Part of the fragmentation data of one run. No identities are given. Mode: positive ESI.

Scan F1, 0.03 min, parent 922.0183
mz	301.134	922.026
Height	49	999

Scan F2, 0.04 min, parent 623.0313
mz	289.941	331.955	351.960	393.970	413.976	415.971	455.988	457.985	475.993	477.989	540.007	541.008	558.018	623.033
Height	74	136	99	227	155	126	189	63	230	392	999	122	336	937

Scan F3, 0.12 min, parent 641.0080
mz	277.132	455.991	581.950	601.929	601.976	602.023	603.029	641.013
Height	135	170	119	209	310	999	232	172

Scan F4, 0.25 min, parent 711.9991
mz	106.954	158.964	169.986	174.940	216.922	226.950	232.896	242.930	272.944	288.924	304.905	305.944	362.927	420.880
Height	71	290	82	109	202	999	106	319	72	137	94	99	129	99

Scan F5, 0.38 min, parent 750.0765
mz	127.073	128.075	129.054	130.060	622.016	623.038	644.014
Height	527	53	999	110	76	26	58

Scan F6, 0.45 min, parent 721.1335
mz	100.064	100.115	415.977	477.985	539.964	540.008	601.986	602.047	621.923	622.028	623.036
Height	59	234	36	70	40	105	46	37	131	999	219

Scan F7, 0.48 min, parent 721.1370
mz	100.114	333.992	479.001	539.964	540.011	583.982	602.033	621.747	622.030	622.958	623.045	623.993	624.038	649.964
Height	214	23	28	39	53	26	42	27	999	38	147	35	32	22

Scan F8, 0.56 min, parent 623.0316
mz	289.945	331.954	351.961	393.970	413.976	415.969	455.986	457.981	475.991	477.989	540.006	541.010	558.019	623.032
Height	82	126	79	228	143	137	195	73	228	405	999	113	314	930

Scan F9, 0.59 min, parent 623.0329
mz	289.943	331.955	351.957	393.968	413.975	415.972	455.989	457.979	475.994	477.991	540.005	541.006	558.017	623.032
Height	68	143	85	227	153	147	211	73	228	369	999	117	339	919

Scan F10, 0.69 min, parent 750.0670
mz	127.074	128.072	129.052	130.058	209.071	390.453	517.074	542.905	583.024	584.900	602.032	622.040	623.024	644.011
Height	999	39	382	57	24	24	26	23	29	22	32	121	28	50

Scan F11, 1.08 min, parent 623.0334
mz	289.943	290.927	331.951	351.960	393.970	413.977	415.970	455.987	475.995	477.988	540.007	541.008	558.017	623.032
Height	88	55	123	78	257	145	136	198	222	384	999	143	313	994

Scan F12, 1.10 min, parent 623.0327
mz	289.942	331.954	351.960	393.971	413.977	415.973	455.988	457.982	475.993	477.990	540.006	541.009	558.018	623.031
Height	73	142	112	276	137	166	200	72	248	420	999	113	346	907

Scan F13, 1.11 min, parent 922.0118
mz	237.035	415.489	436.042	602.064	621.992	622.030	651.944	677.976	736.019	922.010
Height	46	53	48	50	61	109	45	65	47	999

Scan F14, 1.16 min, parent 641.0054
mz	280.995	358.085	479.192	517.985	539.996	540.029	542.006	581.978	582.019	601.920	602.024	602.990	603.041	622.041
Height	70	60	56	72	85	97	70	62	75	128	999	125	121	85

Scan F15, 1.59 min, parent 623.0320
mz	289.943	331.954	351.959	393.971	413.979	415.971	455.985	457.982	475.994	477.989	540.006	541.010	558.018	623.031
Height	79	140	108	233	151	166	194	69	254	443	985	140	344	999

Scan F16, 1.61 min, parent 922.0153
mz	297.034	321.229	622.013	922.013
Height	64	55	78	999

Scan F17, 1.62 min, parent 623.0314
mz	289.944	331.952	351.960	393.970	413.978	415.973	455.987	457.982	475.992	477.991	540.006	541.009	558.018	623.032
Height	69	155	112	249	167	151	212	75	260	417	999	139	393	946

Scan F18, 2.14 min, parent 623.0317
mz	289.943	331.953	351.960	393.968	413.977	415.972	455.987	457.981	475.995	477.988	540.007	541.008	558.015	623.031
Height	96	111	96	224	177	195	237	72	242	409	999	144	380	985

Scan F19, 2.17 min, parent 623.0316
mz	287.946	331.952	351.961	393.972	413.977	415.973	455.988	457.983	475.994	477.987	540.006	541.010	558.016	623.031
Height	62	128	93	235	174	152	186	67	225	397	999	124	302	851

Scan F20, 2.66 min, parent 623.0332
mz	289.941	331.951	351.959	393.972	413.973	415.972	455.987	457.982	475.995	477.988	540.004	541.010	558.016	623.031
Height	79	122	104	234	150	143	217	74	251	387	980	125	349	999

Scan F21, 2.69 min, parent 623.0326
mz	289.944	331.953	351.961	393.970	413.977	415.970	455.986	457.985	475.995	477.988	540.007	541.007	558.017	623.034
Height	74	120	92	235	153	131	204	72	240	370	999	121	373	967

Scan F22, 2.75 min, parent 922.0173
mz	301.076	420.110	610.268	704.101	922.011
Height	67	57	38	37	999

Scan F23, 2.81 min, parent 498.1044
mz	126.019	184.055	196.073	197.080	198.086	211.057	213.040	215.141	234.076	261.117	275.118	277.037	342.147	352.092
Height	119	64	88	999	127	66	66	58	99	74	95	309	60	62

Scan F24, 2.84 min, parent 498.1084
mz	109.070	121.064	125.998	126.021	169.083	178.056	182.060	184.119	196.072	197.080	198.075	234.076	277.032	335.267
Height	51	47	67	60	83	52	99	48	157	999	114	72	204	50

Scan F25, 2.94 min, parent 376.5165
mz	149.013	182.082	226.084	240.103	241.095	256.093	269.089	283.093	286.098	287.106	301.117	347.124	355.984	356.018
Height	84	183	291	80	158	90	124	83	154	219	147	999	95	106

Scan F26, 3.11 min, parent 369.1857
mz	144.080	161.103	188.137	189.150	200.140	201.143	202.159	217.112	226.160	244.122	244.170	245.175	355.950	369.185
Height	37	38	63	76	125	55	36	39	49	116	999	94	46	607

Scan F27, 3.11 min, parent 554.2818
mz	148.006	149.009	150.002	257.043	289.073	290.052	307.076	375.157	375.213	482.231	500.232	518.253	536.266	552.220
Height	999	82	123	129	602	130	67	70	70	130	100	84	78	68

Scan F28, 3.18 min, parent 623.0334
mz	289.941	331.952	351.960	393.968	413.977	415.974	455.987	457.984	475.994	477.989	540.007	541.009	558.017	623.030
Height	82	132	85	252	190	136	203	70	241	391	999	109	329	921

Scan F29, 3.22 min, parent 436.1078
mz	239.091	254.171	278.110	297.118	316.141	339.116	341.119	354.132	355.066	355.142	356.053	356.149	357.147	358.164
Height	110	93	104	94	79	90	122	759	97	985	85	999	239	79

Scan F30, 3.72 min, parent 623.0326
mz	289.943	331.954	351.959	393.971	413.977	415.971	455.986	457.986	475.993	477.989	540.006	541.006	558.017	623.032
Height	68	127	108	233	142	129	180	64	222	398	999	113	335	962

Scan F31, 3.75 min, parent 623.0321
mz	331.953	351.957	393.968	413.979	415.973	455.986	457.985	462.265	475.993	477.989	540.006	541.008	558.017	623.031
Height	105	77	226	127	147	184	66	150	214	381	999	128	325	978

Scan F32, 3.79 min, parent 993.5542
mz	126.023	317.226	335.237	336.244	337.253	460.247	461.251	462.265	463.268	464.268	478.254	480.277	481.279	498.284
Height	178	87	388	122	329	999	316	900	208	85	126	671	200	138

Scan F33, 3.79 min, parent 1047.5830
mz	460.249	461.249	462.266	476.247	478.261	479.264	480.276	494.260	496.272	497.276	498.289	512.269	514.281	530.278
Height	661	235	740	618	999	280	779	461	733	284	275	575	611	342

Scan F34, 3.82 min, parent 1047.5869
mz	460.251	462.265	463.270	476.247	478.259	479.264	480.276	494.257	496.269	497.275	498.282	512.266	514.282	530.276
Height	430	999	314	364	603	156	346	250	404	133	224	319	359	229

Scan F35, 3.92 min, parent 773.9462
mz	319.241	337.251	338.254	462.266	463.269	464.266	480.276	481.279	482.277	498.287	499.290	500.288	516.297	517.299
Height	26	152	40	999	296	84	411	136	37	284	87	28	109	32

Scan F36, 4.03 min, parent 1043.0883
mz	462.264	463.270	480.274	481.279	498.286	499.292	516.298	517.296	538.281	539.283	540.281	1031.595	1032.599	1033.596
Height	617	199	586	197	648	220	475	109	999	260	107	370	244	124

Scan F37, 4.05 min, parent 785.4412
mz	337.249	413.265	462.266	463.268	464.265	480.275	481.283	498.289	502.255	516.293	520.261	538.281	539.282	540.284
Height	176	109	925	254	76	347	124	203	98	80	194	999	254	87

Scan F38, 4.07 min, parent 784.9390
mz	337.252	462.267	463.268	464.265	480.276	481.281	498.286	499.287	502.261	516.293	520.270	538.280	539.285	540.282
Height	187	999	304	137	397	133	199	77	110	84	249	976	331	109

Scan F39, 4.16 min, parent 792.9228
mz	337.251	462.268	463.271	464.266	480.268	481.279	482.280	498.288	499.292	500.216	501.220	516.291	538.281	554.246
Height	209	999	325	100	314	131	50	128	46	103	63	44	202	72

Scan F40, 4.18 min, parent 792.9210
mz	337.254	338.258	462.265	463.268	464.271	465.261	480.275	481.274	498.286	500.212	516.283	538.280	539.288	554.253
Height	203	90	999	393	135	64	411	83	205	164	65	167	75	81

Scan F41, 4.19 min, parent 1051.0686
mz	337.252	462.265	463.269	480.281	481.279	498.287	499.290	516.295	517.306	538.203	538.279	539.283	1031.600	1032.586
Height	111	673	211	661	275	668	248	443	144	107	999	205	246	133

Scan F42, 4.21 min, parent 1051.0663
mz	462.266	463.269	480.276	481.282	498.288	499.287	516.297	517.311	520.262	538.280	539.278	1031.600	1032.591	1033.534
Height	684	276	686	219	531	211	509	128	99	999	264	227	141	96

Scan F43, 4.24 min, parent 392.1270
mz	105.039	134.063	149.032	215.082	241.094	283.043	316.002	318.106	346.054	346.119	347.412	374.114	375.117	392.127
Height	49	54	67	76	95	54	56	62	50	409	49	999	243	921

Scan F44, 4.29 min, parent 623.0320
mz	289.942	331.953	351.961	393.970	413.976	415.971	455.988	457.981	475.995	477.988	540.006	541.008	558.018	623.031
Height	74	109	85	229	157	127	203	71	234	386	999	118	351	943

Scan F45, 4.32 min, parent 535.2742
mz	126.024	148.005	319.242	337.249	395.253	413.262	462.265	463.268	464.263	480.277	484.245	500.212	502.254	520.271
Height	86	469	105	304	242	239	999	276	112	112	504	116	271	242

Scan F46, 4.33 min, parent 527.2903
mz	148.006	208.067	227.141	319.239	337.251	395.254	413.263	462.265	463.269	484.254	485.259	502.264	520.263	521.264
Height	466	148	250	174	504	217	456	999	270	436	170	309	303	127

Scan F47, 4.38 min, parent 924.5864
mz	126.024	227.138	337.252	338.256	462.181	462.265	463.268	464.283	480.275	481.280	498.292	516.297	922.011	923.010
Height	60	53	331	60	79	999	299	74	277	102	114	53	200	79

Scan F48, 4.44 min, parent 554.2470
mz	126.025	184.073	209.132	335.240	373.214	457.327	475.335	476.339	500.212	518.226	536.225	537.232	552.240	554.246
Height	100	84	51	61	49	127	201	54	55	61	108	61	51	999

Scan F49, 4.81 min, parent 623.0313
mz	289.945	331.955	351.962	393.970	413.977	415.972	455.986	457.984	475.994	477.989	540.007	541.007	558.019	623.033
Height	67	133	90	208	154	130	185	66	218	404	999	116	328	955

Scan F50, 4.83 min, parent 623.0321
mz	287.949	289.944	331.954	351.960	393.970	413.975	415.973	455.987	475.993	477.990	540.006	541.007	558.016	623.031
Height	66	79	132	107	257	153	154	198	262	422	999	133	335	912

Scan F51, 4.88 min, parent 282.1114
mz	131.047	131.090	148.981	149.025	150.022	151.036	198.087	207.030	207.083	209.190	226.084	235.085	241.109	242.117
Height	158	65	71	999	95	63	89	114	130	103	68	90	69	68

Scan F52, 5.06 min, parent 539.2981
mz	104.112	148.006	184.073	395.248	396.261	413.261	441.327	457.339	459.342	460.340	484.245	485.252	502.254	520.276
Height	161	999	422	245	117	350	234	176	899	206	372	182	180	150

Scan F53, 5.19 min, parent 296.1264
mz	103.056	120.046	131.050	131.087	132.053	133.029	175.038	206.081	208.076	250.081
Height	106	54	999	30	117	51	37	22	48	37

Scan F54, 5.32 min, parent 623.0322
mz	289.942	331.956	351.961	393.970	413.973	415.970	455.988	457.979	475.994	477.990	540.006	541.012	558.016	623.031
Height	81	149	88	249	152	139	221	65	229	368	999	120	326	873

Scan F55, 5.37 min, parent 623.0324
mz	331.955	351.962	393.969	413.974	415.969	455.989	457.986	475.995	477.990	539.905	540.006	541.001	558.017	623.032
Height	127	84	251	109	122	229	63	244	464	60	994	74	330	999

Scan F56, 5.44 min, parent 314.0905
mz	149.023	150.029	163.040	164.041	165.004	183.018	221.044	222.048	237.013	255.019	261.035	270.085	296.104	311.088
Height	999	152	207	26	30	30	500	92	41	29	82	40	39	26

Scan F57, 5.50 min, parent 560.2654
mz	142.939	150.062	184.070	246.091	258.092	317.100	318.070	348.246	384.210	412.209	413.224	523.190	542.301	560.266
Height	164	53	77	53	60	206	61	95	54	63	79	65	61	999

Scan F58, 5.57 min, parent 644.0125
mz	289.073	303.227	309.202	317.098	318.103	335.129	349.194	353.215	359.257	379.203	471.345	472.347	554.242	573.265
Height	54	67	76	999	257	76	60	81	72	63	101	54	150	95

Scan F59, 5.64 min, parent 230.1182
mz	120.042	130.031	131.036	132.034	148.001	148.043	150.054	197.121	202.040
Height	41	999	103	42	37	276	34	35	34

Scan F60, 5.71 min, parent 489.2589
mz	161.103	211.027	223.112	237.066	237.088	239.052	269.111	453.173	453.280	454.173	454.271	455.284	487.305	489.259
Height	80	100	60	76	153	78	77	64	999	68	304	76	71	70

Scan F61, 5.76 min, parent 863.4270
mz	129.084	441.285	462.175	491.136	526.233	543.218	560.268	599.304	701.375	702.365	705.293	761.208	761.328	863.430
Height	31	25	28	28	29	31	32	66	180	95	61	26	50	999

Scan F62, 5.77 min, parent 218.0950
mz	121.027	149.023	190.076	191.089	203.183	204.087	218.094
Height	36	32	33	43	32	35	999

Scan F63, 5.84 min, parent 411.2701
mz	110.105	119.068	121.101	145.104	173.097	198.180	221.107	254.955	255.203	266.245	303.203	341.232	350.263	411.272
Height	67	62	77	103	73	54	58	58	72	57	59	65	58	999

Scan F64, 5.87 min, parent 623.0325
mz	289.942	331.955	351.956	393.970	413.977	415.968	455.988	457.983	475.989	477.990	540.004	541.007	558.016	623.031
Height	61	117	68	257	121	130	195	67	261	376	999	158	361	870

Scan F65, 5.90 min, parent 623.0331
mz	289.942	331.954	351.959	393.970	413.978	415.971	455.990	457.983	475.991	477.988	540.005	541.008	558.017	623.032
Height	91	117	95	250	144	145	212	64	236	404	999	118	328	922

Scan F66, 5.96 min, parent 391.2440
mz	121.031	141.071	149.024	150.030	167.035	243.100	244.112	245.113	374.039	374.116	375.121
Height	32	38	424	27	20	28	999	199	22	158	62

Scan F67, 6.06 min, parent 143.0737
mz	115.055	116.061	117.068	122.022	126.048	128.055	143.074
Height	730	229	94	15	45	23	999

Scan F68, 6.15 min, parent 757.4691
mz	133.084	184.075	209.133	216.966	223.138	249.194	317.223	323.187	336.299	345.229	377.195	398.097	458.135	757.473
Height	26	215	25	28	28	25	25	27	26	25	37	37	51	999

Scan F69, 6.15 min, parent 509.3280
mz	104.109	125.002	131.088	147.118	165.091	173.130	184.074	185.071	245.048	337.277	383.221	393.356	411.349	491.325
Height	484	159	64	88	96	67	999	65	71	75	66	75	67	87

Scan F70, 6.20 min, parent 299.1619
mz	108.003	122.006	138.968	165.979	166.985	171.121	183.989	201.132	207.008	225.049	267.002	268.024
Height	34	40	24	999	156	22	65	22	24	23	31	34

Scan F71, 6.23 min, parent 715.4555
mz	146.985	203.050	221.057	317.099	321.141	322.147	421.231	422.238	423.234	713.453
Height	51	28	55	25	197	26	999	183	47	51

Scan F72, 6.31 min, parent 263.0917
mz	115.057	121.030	137.050	148.973	149.024	150.029	159.071	207.024	217.091	219.088	230.006	230.083	231.094
Height	31	95	22	21	999	108	35	21	24	21	23	112	66

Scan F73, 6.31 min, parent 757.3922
mz	146.983	184.074	221.055	321.142	322.143	359.144	360.145	421.231	422.232	423.235
Height	65	28	34	166	32	207	46	999	215	30

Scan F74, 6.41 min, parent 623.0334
mz	289.942	331.952	351.963	393.969	413.981	415.970	455.989	457.980	475.995	477.991	540.006	541.007	558.016	623.034
Height	63	99	98	214	163	138	210	65	194	336	999	136	313	828

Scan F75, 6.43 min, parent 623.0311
mz	289.944	331.951	351.955	353.952	393.968	413.977	415.970	455.986	475.994	477.991	540.005	541.008	558.014	623.031
Height	82	92	108	78	270	202	134	193	263	397	999	116	386	960

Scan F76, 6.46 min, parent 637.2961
mz	148.920	183.042	184.072	221.068	283.052	301.141	302.084	303.073	304.094	337.232	357.148	359.069	359.146	360.145
Height	24	22	86	23	25	34	63	45	29	25	23	43	999	172

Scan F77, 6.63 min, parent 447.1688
mz	355.116	356.129	357.135	373.133	374.133	383.113	384.129	388.162	400.116	401.119	402.133	415.138	416.129	447.173
Height	309	612	173	999	219	221	123	96	739	157	147	436	102	167

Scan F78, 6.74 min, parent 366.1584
mz	142.070	219.097	235.125	245.108	246.117	263.117	273.100	274.109	288.114	289.113	338.077	338.163	339.167	366.159
Height	54	57	46	124	64	367	109	89	73	36	42	999	251	813

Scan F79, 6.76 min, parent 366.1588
mz	142.072	219.099	235.122	245.110	246.112	263.117	264.123	273.102	274.073	274.110	288.118	338.164	339.165	366.156
Height	52	72	69	205	122	433	61	71	44	67	54	999	245	604

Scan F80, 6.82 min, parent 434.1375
mz	160.129	163.038	164.043	184.030	184.076	185.078	205.152	213.092	231.144	282.189	357.112	374.119	375.069	375.117
Height	60	999	157	63	191	60	71	59	60	59	177	255	67	84

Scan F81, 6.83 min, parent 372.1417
mz	147.046	150.041	194.097	267.107	275.188	276.218	293.210	309.965	329.259	344.081	344.147	355.130	356.109	356.246
Height	80	80	999	165	93	82	134	88	92	91	194	133	88	91

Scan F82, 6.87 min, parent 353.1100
mz	198.028	218.099	219.107	225.049	226.048	236.051	250.024	250.070	260.046	261.060	264.258	276.080	319.122	353.112
Height	31	64	43	133	38	34	33	58	86	98	32	49	87	999

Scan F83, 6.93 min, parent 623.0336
mz	269.935	331.955	351.960	393.971	413.977	415.972	455.985	457.985	475.995	477.989	540.006	541.007	558.018	623.030
Height	57	147	85	268	152	172	227	74	244	374	999	112	275	955

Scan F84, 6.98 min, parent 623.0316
mz	329.960	331.949	351.959	393.971	413.976	415.971	455.984	457.976	475.995	477.990	540.008	541.008	558.015	623.030
Height	64	117	80	311	137	169	240	82	278	418	999	132	379	868

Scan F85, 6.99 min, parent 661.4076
mz	184.075	189.015	190.020	271.096	291.194	331.120	331.223	332.224	333.219	353.045	353.117	353.172	354.168	402.051
Height	77	113	26	299	21	36	999	172	32	23	65	449	101	22

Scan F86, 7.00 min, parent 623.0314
mz	289.937	331.950	351.961	373.962	393.970	413.978	415.974	455.992	475.992	477.988	540.007	541.010	558.019	623.030
Height	70	145	88	68	246	181	163	221	225	364	999	159	321	897

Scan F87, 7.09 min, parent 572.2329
mz	146.063	156.080	173.075	184.078	185.076	201.103	211.090	212.068	215.083	216.085	229.097	230.099	343.140	344.147
Height	83	35	40	166	31	317	43	190	178	56	999	208	34	42

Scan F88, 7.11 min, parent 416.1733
mz	263.118	264.123	295.121	296.128	297.128	313.134	323.119	324.122	338.128	339.137	388.083	388.178	389.185	416.173
Height	188	37	193	272	45	88	206	164	42	49	43	768	172	999

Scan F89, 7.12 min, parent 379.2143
mz	107.089	109.105	179.057	182.097	195.090	210.128	211.130	264.262	287.150	288.165	289.164	301.173	303.125	379.215
Height	25	26	25	25	27	999	87	29	344	125	38	26	142	734

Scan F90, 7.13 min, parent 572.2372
mz	144.023	146.064	184.075	201.102	212.073	215.084	216.087	229.095	230.102	343.130	344.117	351.237	371.668	453.311
Height	59	106	204	381	373	257	79	999	209	60	61	63	60	57

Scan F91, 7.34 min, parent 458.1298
mz	147.090	184.075	192.119	221.094	232.075	232.111	246.075	321.104	322.117	355.030	355.090	356.084	377.146	458.133
Height	57	45	39	46	55	35	35	62	46	68	524	97	35	999

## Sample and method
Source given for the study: animalia
Instrument: maXis
Preparation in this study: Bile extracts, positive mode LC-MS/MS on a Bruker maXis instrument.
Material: bile
Method: positive mode LC-MS/MS, maXis
Study: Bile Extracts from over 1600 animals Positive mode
